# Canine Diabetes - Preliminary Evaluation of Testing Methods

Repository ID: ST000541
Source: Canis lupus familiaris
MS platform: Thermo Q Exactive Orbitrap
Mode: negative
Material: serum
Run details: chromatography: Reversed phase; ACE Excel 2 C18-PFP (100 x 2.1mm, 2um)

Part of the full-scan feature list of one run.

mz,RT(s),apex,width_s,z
248.0538,201,7.5e5,6,1
306.9254,205,1.1e6,277,-
424.0376,242,6.9e5,12,-
117.0557,243,1.0e6,5,-
400.9614,243,8.9e5,12,1
188.9862,244,5.4e7,15,1
187.9785,244,2.6e6,18,-
256.9736,244,8.4e5,16,1
300.9633,245,1.3e6,17,-
89.9909,323,1.4e6,297,-
156.9753,326,7.9e5,330,-
117.0557,357,5.1e6,5,1
85.0039,365,1.6e6,101,-
335.0607,366,8.6e5,3,1
267.0733,366,1.3e7,2,1
357.0686,366,2.3e6,2,1
303.0499,366,8.4e5,2,1
208.0647,366,9.5e5,6,1
164.0717,374,7.8e6,4,1
100.0037,374,2.0e6,52,1
282.0842,374,1.2e6,2,1
72.9925,374,8.9e5,50,1
220.9393,374,2.1e6,6,-
294.0295,374,6.4e5,4,1
232.0589,375,1.3e6,4,-
218.9967,375,8.6e5,5,1
203.0019,380,7.8e5,7,-
300.0835,381,4.0e6,2,1
210.0770,383,1.3e6,2,1
207.0774,389,1.8e6,2,1
190.0509,389,7.4e5,2,1
253.0829,389,7.1e5,2,1
218.1033,398,2.9e6,2,1
88.0037,404,9.0e5,90,-
144.0666,405,1.1e6,3,1
218.9967,409,2.8e6,3,1
83.0246,409,1.1e6,82,-
175.0611,412,8.5e5,5,1
261.1341,412,8.4e5,4,1
129.0558,413,4.4e6,5,1
380.1560,413,1.2e6,2,1
249.0627,413,7.0e5,2,1
203.0019,415,8.4e5,4,1
229.1191,418,7.9e5,2,1
158.0822,420,1.4e6,3,1
188.9862,422,7.7e5,6,-
145.0506,423,1.3e6,2,1
208.0614,425,3.1e6,2,1
158.0822,426,1.8e6,2,1
217.0175,435,1.1e7,2,1
134.8654,437,9.9e5,8,-
132.8679,438,9.9e5,14,-
259.1296,440,9.6e5,2,1
93.0334,441,7.5e5,2,-
302.9490,442,7.5e5,5,-
172.9912,443,1.1e8,5,1
368.9716,443,1.5e6,5,-
160.8421,443,2.0e6,4,-
162.8392,443,1.9e6,4,-
240.9787,443,1.7e6,6,1
93.0338,443,1.2e6,4,-
175.0609,445,1.1e6,6,1
129.0558,446,1.2e7,4,1
261.1341,446,1.2e6,4,1
181.0505,448,1.7e7,2,1
249.0379,448,1.1e6,2,1
174.9560,451,3.9e6,78,-
227.1036,451,1.9e6,2,1
245.9898,454,9.1e5,3,-
222.0771,455,7.8e5,3,1
227.1036,456,1.3e7,2,1
129.0558,456,1.1e6,3,1
259.9690,457,2.1e6,2,1
410.1911,457,1.8e6,2,1
206.1011,457,6.7e6,2,1
271.0698,457,7.6e6,3,1
249.0878,457,1.9e6,2,1
491.1249,457,9.7e5,3,1
203.0826,457,1.0e8,2,1
407.1722,457,1.3e7,2,1
429.1541,457,4.2e6,3,1
230.1031,457,2.1e6,2,1
239.0592,457,1.0e6,2,-
333.0404,458,8.0e5,4,1
165.0192,458,7.2e5,3,1
261.0410,458,7.0e5,4,1
312.0724,458,1.1e6,2,1
173.0930,459,9.9e5,2,1
130.0873,459,7.6e5,2,1
188.0352,461,4.0e6,2,1
259.1084,462,8.8e5,2,1
217.0174,462,7.0e5,5,1
172.0979,464,8.8e5,2,1
292.0859,465,8.4e5,2,1
212.0022,466,1.7e6,4,1
131.0714,468,1.3e6,3,1
167.0383,469,2.1e6,4,1
173.0930,469,9.5e5,2,1
130.0873,469,8.6e5,2,1
202.0720,471,6.4e5,3,1
